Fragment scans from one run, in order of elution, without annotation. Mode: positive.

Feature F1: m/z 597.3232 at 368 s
strong (>30%): 437.2134 597.3187
medium (5-30%): 116.0827 125.0991 143.0943 146.8976 201.1290 213.1374 275.1317 343.2195 349.2076 367.2196 371.2417 409.2220 410.2182 411.2309 435.1091 465.2225 483.7715 505.3787 507.2887 595.3329

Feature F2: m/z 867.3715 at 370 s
strong (>30%): 453.1664
medium (5-30%): 78.9636 122.0335 152.0835 184.0766 208.1436 245.1420 277.1962 398.2224 419.0841 437.1918 437.2052 444.4047 454.1682 455.1664 457.2350 464.0312 509.0675 599.0453 628.2188 634.2819 727.3123

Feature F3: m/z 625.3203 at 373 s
strong (>30%): 211.0974 437.2159 625.3138
medium (5-30%): 95.0905 125.1158 163.1163 227.1365 229.2285 288.1678 289.9421 353.1935 372.0733 383.1630 431.1707 437.2805 438.2317 489.5733 503.5884 529.9033 591.2670 622.0066 622.0413

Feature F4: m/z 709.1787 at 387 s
strong (>30%): 337.1043
medium (5-30%): 113.1124 119.0894 149.0639 157.1003 165.0922 185.0947 224.8824 338.1086 363.2307 369.2030 395.0395 399.0762 409.0532 409.2861 417.0817 429.0145 429.2369 451.0478 452.0387 542.2836 637.3043

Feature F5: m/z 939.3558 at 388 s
strong (>30%): 311.1246 337.1027 338.1072
medium (5-30%): 127.8856 216.2012 336.1233 337.1481 337.1810 337.2246 371.0871 377.2290 437.1973 578.6613 581.3422 590.2427 603.2076 606.0084 620.2358 622.2276 623.2328 821.0181 937.4573

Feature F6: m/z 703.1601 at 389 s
strong (>30%): 389.0471 407.0548 409.0551
medium (5-30%): 149.0644 160.9954 197.0400 253.1427 267.0601 271.0880 337.0978 384.6901 389.0850 389.2573 390.0497 391.0403 408.0612 411.0548 425.0673 649.2537
weak (<5%): 284.1632 392.0527 701.3858

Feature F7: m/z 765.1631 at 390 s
strong (>30%): 337.1051 338.1074 451.0457 469.0547
medium (5-30%): 184.0779 227.1392 237.1539 254.9899 266.3016 293.1361 300.0029 334.2202 393.2433 395.2177 443.1907 447.0011 448.9963 449.9996 470.0531 531.2085 579.3361 761.5830

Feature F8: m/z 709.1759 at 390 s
strong (>30%): 337.1035
medium (5-30%): 135.0065 147.1169 157.0830 164.9187 166.0617 185.0894 193.1033 208.1409 215.0192 223.1332 335.1802 338.1064 359.2112 395.2018 409.0519 414.0658 417.0900 427.2791 538.3011 643.0737 683.2719

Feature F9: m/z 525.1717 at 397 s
strong (>30%): 525.1732
medium (5-30%): 117.0958 148.1239 149.0689 167.1212 173.1308 215.0308 255.1803 257.1624 281.9592 305.0976 309.1996 329.2240 337.1081 343.1386 373.1977 381.1464 425.1943 427.2216 435.2254 443.1236 483.2385

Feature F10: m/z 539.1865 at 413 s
strong (>30%): 539.1876
medium (5-30%): 87.0502 111.1215 155.1260 165.0514 249.1954 268.1212 278.1769 284.1665 290.0540 339.3036 371.1480 397.2237 418.1531 423.1719 424.4732 431.4227 453.1978 453.9344 496.2330 515.2627 537.3908

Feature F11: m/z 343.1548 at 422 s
strong (>30%): 105.0414 163.0791
medium (5-30%): 68.0763 106.0424 164.0824
weak (<5%): 71.9339 184.0793 190.0931 196.1145 241.2424 277.2160 296.2957 297.3026

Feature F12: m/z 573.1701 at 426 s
strong (>30%): 573.1715
medium (5-30%): 119.0894 125.1002 145.0722 149.0518 155.1055 175.1057 223.1479 229.0058 233.0781 282.1660 295.1131 304.1138 321.2172 335.2310 339.2427 368.3327 381.1012 385.1733 407.2097 429.1093 459.1456

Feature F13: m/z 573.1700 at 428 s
strong (>30%): 573.1725
medium (5-30%): 89.0682 125.0647 166.0924 171.0941 233.0758 279.1955 305.2109 381.0919 451.1369
weak (<5%): 149.0664 150.0680 209.1228 222.8749 229.1954 247.2036 273.2358 297.0800 341.2301 382.6729 473.2186 495.7680

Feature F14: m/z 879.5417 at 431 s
strong (>30%): 365.1347
medium (5-30%): 115.0785 143.0159 164.9314 177.1158 239.0555 289.2386 315.2338 331.1637 343.2211 345.1299 365.2698 366.1437 367.1354 435.1425 531.3779 537.3888 538.4001 778.1735 787.3387
weak (<5%): 437.1767 438.2331

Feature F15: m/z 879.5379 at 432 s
strong (>30%): 365.1364 538.3962
medium (5-30%): 178.8953 222.0923 313.0495 325.2757 331.2108 337.7288 363.2083 366.1394 367.1426 377.0980 383.1632 384.7095 423.1229 477.1186 509.1039 523.2802 537.3901 539.3841 600.1246 695.7181

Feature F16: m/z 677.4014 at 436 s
strong (>30%): 337.1011 365.1331
medium (5-30%): 87.0483 133.0987 176.8778 184.0762 212.7894 227.1178 243.1792 303.2653 333.2346 335.2442 337.1592 337.2322 366.1363 369.2109 383.1671 494.1186 579.1637 616.1755 645.1017 655.3967

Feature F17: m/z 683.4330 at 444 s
strong (>30%): 683.4301
medium (5-30%): 107.0898 138.0583 163.1138 198.9867 223.1421 251.0470 338.2405 360.1386 366.1388 377.2716 391.2364 400.2642 413.2705 416.0218 483.4439 495.2637 650.4444 663.4443 680.4734 680.8033 681.4673

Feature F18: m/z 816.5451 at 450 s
strong (>30%): 537.3916 538.4012
medium (5-30%): 89.0701 152.0836 184.0723 185.0813 193.1613 215.1824 243.1357 285.1658 298.2838 301.1554 469.3133 511.3127 535.9423 536.9551 538.4625 539.3929 540.3856 541.3895 631.3669 664.1378

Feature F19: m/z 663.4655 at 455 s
strong (>30%): 663.4622
medium (5-30%): 123.1273 153.1371 179.1826 184.0744 205.1265 210.1245 233.1275 241.1594 277.8423 333.2022 339.2980 359.1587 384.8072 389.3908 397.8937 398.6554 411.3402 475.1712 519.3228 559.0158 561.2599

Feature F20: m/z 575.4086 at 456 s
strong (>30%): 575.4123
medium (5-30%): 139.0903 142.9481 148.9986 153.0928 161.0944 164.9367 249.1516 264.0843 269.2095 271.1143 279.1460 297.2298 300.8023 328.9573 351.2390 356.1925 363.2426 364.8545 386.2255 395.8385 402.1358

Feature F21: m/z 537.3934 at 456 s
strong (>30%): 537.3925
medium (5-30%): 106.0946 115.0807 136.0850 155.0246 168.0657 175.0769 234.8880 249.2269 251.1322 261.1080 301.1411 323.2642 333.1782 345.2404 350.2785 369.2019 417.2352 419.2231 429.2745 477.3012 535.3585

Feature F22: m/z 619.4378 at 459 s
strong (>30%): 619.4362
medium (5-30%): 95.0964 140.0718 198.0961 199.1130 223.1243 234.1604 315.1915 322.2356 347.0492 349.1669 356.2037 380.2932 421.2604 454.7311 487.3154 501.0002 507.3114 537.3839 539.9952 569.7922 573.6279

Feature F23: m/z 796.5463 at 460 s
strong (>30%): 796.5476
medium (5-30%): 137.1280 145.1082 195.0001 207.1041 278.1769 279.0827 280.2096 284.1028 301.1436 321.1446 373.2708 381.1982 445.2645 471.0807 476.1638 497.1767 537.3871 579.0969 674.4129 706.4446 742.6013

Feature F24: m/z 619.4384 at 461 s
strong (>30%): 619.4378
medium (5-30%): 85.1121 125.0981 149.1345 164.9400 224.1023 261.1079 274.2852 309.1473 319.2027 319.2248 321.2066 321.2394 322.2428 329.1592 351.2860 355.0754 430.2511 436.2131 443.3079 519.3271 617.4988

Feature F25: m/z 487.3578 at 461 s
strong (>30%): 487.3586
medium (5-30%): 117.0743 121.1087 123.0457 143.0873 157.1304 160.0893 166.1053 174.1077 186.9493 190.1043 232.9787 275.7521 280.8522 283.0916 313.2184 371.1616 405.3110 422.1789 439.2033 445.2898 458.8181

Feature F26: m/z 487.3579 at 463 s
strong (>30%): 487.3596
medium (5-30%): 80.9559 97.0742 100.9961 107.0610 191.0792 221.2340 260.1099 266.2270 279.2322 301.1471 325.1574 349.2709 365.1430 368.1766 369.2110 371.1538 399.1595
weak (<5%): 271.0946 361.2297 373.1748 397.2238

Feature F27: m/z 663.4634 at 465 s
strong (>30%): 663.4632
medium (5-30%): 133.0910 321.2396 363.2488 366.2999
weak (<5%): 78.9159 83.0926 151.0998 192.1157 193.1254 228.9999 255.1200 261.1239 276.1351 345.2399 365.1315 393.2993 429.1301 472.3500 513.1304 537.3938 648.5294

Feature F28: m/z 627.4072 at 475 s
strong (>30%): 325.1987 326.2035
medium (5-30%): 79.9203 99.0837 103.0499 153.1322 159.1200 175.0875 184.0903 208.1209 235.7540 269.1351 274.9968 295.1681 324.9211 327.2061 348.2465 431.3445 445.2354 507.1504 507.4101 624.4262

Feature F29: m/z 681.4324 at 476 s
strong (>30%): 681.4330
medium (5-30%): 107.0878 155.0716 184.0768 189.1409 193.0841 210.1187 259.2035 277.1899 322.9426 325.1755 327.2111 341.3185 356.3089 381.2747 393.2838 398.7348 414.2076 445.3738 537.3788 597.0627 678.4175

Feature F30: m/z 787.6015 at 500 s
strong (>30%): 184.0757
medium (5-30%): 86.1108 148.1289 171.8778 186.0794 205.1067 266.9087 333.1638 369.1386 460.3098 487.1885 537.0249 537.3922 538.3888 601.5077 603.5334 609.3118 625.3483 667.4983 783.5629 785.5667 787.6086

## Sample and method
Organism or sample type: Mus musculus
Instrument: maXis
This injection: extract: ethanol-water (9:1); sex: female; genotype: germ free; method: extraction ethanol-water (9:1); C18 positive ESI; health: healthy
Study: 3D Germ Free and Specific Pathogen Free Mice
